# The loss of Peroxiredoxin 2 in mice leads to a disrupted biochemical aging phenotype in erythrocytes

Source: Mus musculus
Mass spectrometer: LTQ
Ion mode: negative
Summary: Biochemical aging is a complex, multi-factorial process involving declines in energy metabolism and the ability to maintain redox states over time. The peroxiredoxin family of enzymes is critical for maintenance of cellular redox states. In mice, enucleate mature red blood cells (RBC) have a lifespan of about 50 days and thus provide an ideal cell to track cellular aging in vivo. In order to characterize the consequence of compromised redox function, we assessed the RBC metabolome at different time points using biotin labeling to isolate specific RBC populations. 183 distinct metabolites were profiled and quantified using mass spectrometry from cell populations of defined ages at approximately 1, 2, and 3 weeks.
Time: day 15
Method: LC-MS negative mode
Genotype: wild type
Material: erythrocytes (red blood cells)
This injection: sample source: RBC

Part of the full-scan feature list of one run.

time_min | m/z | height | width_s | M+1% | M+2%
6.48 | 358.7 | 1.7e3 | 2 | - | -
6.48 | 560.5 | 1.3e3 | 2 | - | -
6.48 | 444.3 | 1.3e3 | 3 | - | -
6.49 | 416.5 | 1.8e3 | 4 | - | -
6.49 | 427.3 | 1.7e3 | 8 | - | -
6.49 | 420.4 | 1.6e3 | 2 | - | -
6.49 | 308.2 | 1.3e3 | 2 | - | -
6.49 | 434.5 | 1.3e3 | 4 | - | -
6.49 | 401.8 | 1.8e3 | 6 | - | -
6.49 | 621.7 | 1.8e3 | 3 | - | -
6.49 | 518.7 | 1.6e3 | 9 | - | -
6.49 | 337.6 | 1.4e3 | 4 | - | -
6.50 | 246.1 | 3.9e3 | 42 | - | -
6.50 | 619.0 | 1.5e3 | 4 | - | -
6.50 | 360.7 | 1.4e3 | 4 | - | -
6.50 | 366.5 | 1.4e3 | 4 | - | -
6.50 | 377.5 | 1.3e3 | 4 | - | -
6.50 | 392.8 | 1.3e3 | 5 | - | -
6.51 | 216.3 | 2.7e3 | 3 | - | -
6.51 | 342.1 | 1.5e3 | 4 | - | -
6.51 | 302.2 | 3.1e3 | 5 | - | -
6.51 | 414.6 | 1.8e3 | 5 | - | -
6.51 | 380.3 | 1.7e3 | 9 | - | -
6.51 | 355.2 | 1.6e3 | 5 | - | -
6.51 | 475.3 | 1.6e3 | 3 | - | -
6.52 | 338.2 | 2.2e3 | 4 | - | -
6.52 | 412.2 | 1.6e3 | 2 | - | -
6.52 | 476.3 | 1.5e3 | 3 | - | -
6.53 | 498.7 | 2.4e3 | 3 | - | -
6.53 | 314.0 | 1.8e3 | 4 | - | -
6.53 | 379.3 | 1.6e3 | 6 | - | -
6.54 | 276.0 | 1.5e3 | 5 | - | -
6.54 | 432.9 | 1.4e3 | 7 | - | -
6.54 | 459.1 | 1.7e3 | 3 | - | -
6.54 | 573.7 | 1.6e3 | 4 | - | -
6.54 | 331.7 | 1.6e3 | 2 | - | -
6.54 | 583.9 | 1.4e3 | 4 | - | -
6.55 | 328.3 | 2.0e3 | 3 | - | -
6.55 | 294.7 | 1.9e3 | 5 | - | -
6.55 | 401.2 | 1.8e3 | 3 | - | -
6.56 | 332.8 | 1.9e3 | 4 | - | -
6.56 | 396.8 | 1.6e3 | 2 | - | -
6.56 | 390.6 | 1.3e3 | 3 | - | -
6.56 | 563.4 | 1.3e3 | 3 | - | -
6.56 | 437.9 | 1.3e3 | 8 | - | -
6.57 | 481.9 | 1.5e3 | 3 | - | -
6.57 | 372.0 | 2.4e3 | 6 | - | -
6.59 | 363.0 | 2.3e3 | 5 | - | -
6.59 | 373.8 | 2.0e3 | 4 | - | -
6.59 | 294.2 | 1.5e3 | 3 | - | -
6.59 | 416.7 | 1.4e3 | 1 | - | -
6.60 | 380.2 | 1.7e3 | 3 | - | -
6.60 | 340.4 | 1.6e3 | 10 | 37 | -
6.60 | 417.4 | 1.4e3 | 9 | - | -
6.60 | 296.3 | 1.6e3 | 7 | - | -
6.61 | 288.1 | 2.3e3 | 8 | - | -
6.61 | 557.3 | 1.4e3 | 4 | - | -
6.62 | 204.1 | 2.1e3 | 6 | - | -
6.63 | 339.2 | 1.7e3 | 5 | - | -
6.63 | 156.4 | 3.3e3 | 5 | - | -
6.64 | 401.2 | 1.4e3 | 4 | - | -
6.64 | 412.8 | 1.3e3 | 4 | - | -
6.65 | 333.7 | 2.1e3 | 2 | - | -
6.66 | 329.3 | 1.9e3 | 2 | - | -
6.66 | 374.9 | 1.7e3 | 3 | - | -
6.67 | 363.3 | 2.1e3 | 6 | - | -
6.67 | 280.4 | 1.3e3 | 6 | - | -
6.69 | 315.0 | 1.5e3 | 5 | - | -
6.69 | 400.4 | 1.4e3 | 4 | - | -
6.70 | 294.8 | 2.0e3 | 3 | - | -
6.72 | 244.2 | 2.2e3 | 5 | - | -
6.72 | 327.9 | 1.3e3 | 5 | - | -
6.72 | 330.4 | 2.1e3 | 6 | - | -
6.72 | 327.3 | 1.3e3 | 5 | - | -
6.74 | 235.1 | 2.1e3 | 11 | - | -
6.75 | 245.3 | 1.7e3 | 3 | - | -
6.76 | 371.1 | 1.3e3 | 5 | - | -
6.77 | 287.2 | 2.0e3 | 3 | - | -
6.77 | 313.1 | 1.8e3 | 2 | - | -
6.77 | 287.7 | 1.3e3 | 5 | - | -
6.79 | 245.1 | 2.2e3 | 11 | - | -
6.79 | 222.1 | 1.5e3 | 5 | - | -
6.79 | 258.3 | 1.5e3 | 3 | - | -
6.81 | 351.1 | 2.6e3 | 7 | - | -
6.81 | 330.8 | 1.8e3 | 8 | - | -
6.82 | 314.9 | 1.7e3 | 5 | - | -
6.82 | 392.9 | 1.4e3 | 13 | - | -
6.84 | 266.6 | 1.8e3 | 4 | - | -
6.85 | 252.5 | 3.0e3 | 6 | - | -
6.88 | 244.2 | 1.8e3 | 8 | - | -
6.89 | 300.4 | 2.2e3 | 10 | - | -
6.89 | 274.5 | 1.7e3 | 5 | - | -
6.90 | 328.4 | 2.0e3 | 4 | - | -
6.91 | 316.7 | 4.2e3 | 14 | - | -
6.91 | 330.2 | 1.3e3 | 3 | - | -
6.92 | 350.8 | 2.1e3 | 10 | - | -
6.92 | 294.5 | 1.3e3 | 11 | - | -
6.93 | 488.6 | 1.4e3 | 2 | 31 | -
6.95 | 373.2 | 2.0e3 | 8 | - | -
6.95 | 312.7 | 1.5e3 | 2 | - | -
6.95 | 278.5 | 1.3e3 | 6 | - | -
6.96 | 295.1 | 2.1e3 | 15 | - | -
6.96 | 350.3 | 1.5e3 | 3 | - | -
6.97 | 268.5 | 1.6e3 | 10 | - | -
6.98 | 409.0 | 1.4e3 | 3 | - | -
6.98 | 407.9 | 1.3e3 | 6 | - | -
6.98 | 250.2 | 1.4e3 | 11 | - | -
6.99 | 351.2 | 1.9e3 | 14 | - | -
6.99 | 287.8 | 1.3e3 | 14 | - | -
7.00 | 222.3 | 2.4e3 | 14 | - | -
7.01 | 258.3 | 1.5e3 | 7 | - | -
7.01 | 293.2 | 1.3e3 | 6 | - | -
7.03 | 228.2 | 2.6e3 | 8 | - | -
7.03 | 287.2 | 1.4e3 | 4 | - | -
7.04 | 316.5 | 3.1e3 | 11 | - | -
7.07 | 156.3 | 2.4e3 | 8 | - | -
7.09 | 266.5 | 1.6e3 | 5 | - | -
7.11 | 338.5 | 1.6e3 | 2 | - | -
7.11 | 315.1 | 1.5e3 | 3 | - | -
7.11 | 263.1 | 1.4e3 | 4 | - | -
7.11 | 301.0 | 1.9e3 | 3 | - | -
7.11 | 270.2 | 1.3e3 | 3 | - | -
7.11 | 388.8 | 1.3e3 | 6 | - | -
7.13 | 156.5 | 4.2e3 | 3 | - | -
7.14 | 258.8 | 2.6e3 | 6 | - | -
7.14 | 294.7 | 1.5e3 | 5 | - | -
7.17 | 316.5 | 2.5e3 | 20 | - | -
7.18 | 250.9 | 2.1e3 | 5 | - | -
7.18 | 282.3 | 1.6e3 | 4 | - | -
7.21 | 328.9 | 2.8e3 | 7 | - | -
7.21 | 265.2 | 1.5e3 | 5 | - | -
7.24 | 301.1 | 2.2e3 | 11 | - | -
7.24 | 266.4 | 1.6e3 | 2 | - | -
7.24 | 431.0 | 1.3e3 | 2 | - | -
7.24 | 240.1 | 1.8e3 | 2 | - | -
7.24 | 363.1 | 1.5e3 | 6 | - | -
7.27 | 272.3 | 1.5e3 | 5 | - | -
7.28 | 268.5 | 1.4e3 | 5 | - | -
7.36 | 295.1 | 1.3e3 | 9 | - | -
7.37 | 330.5 | 1.6e3 | 4 | - | -
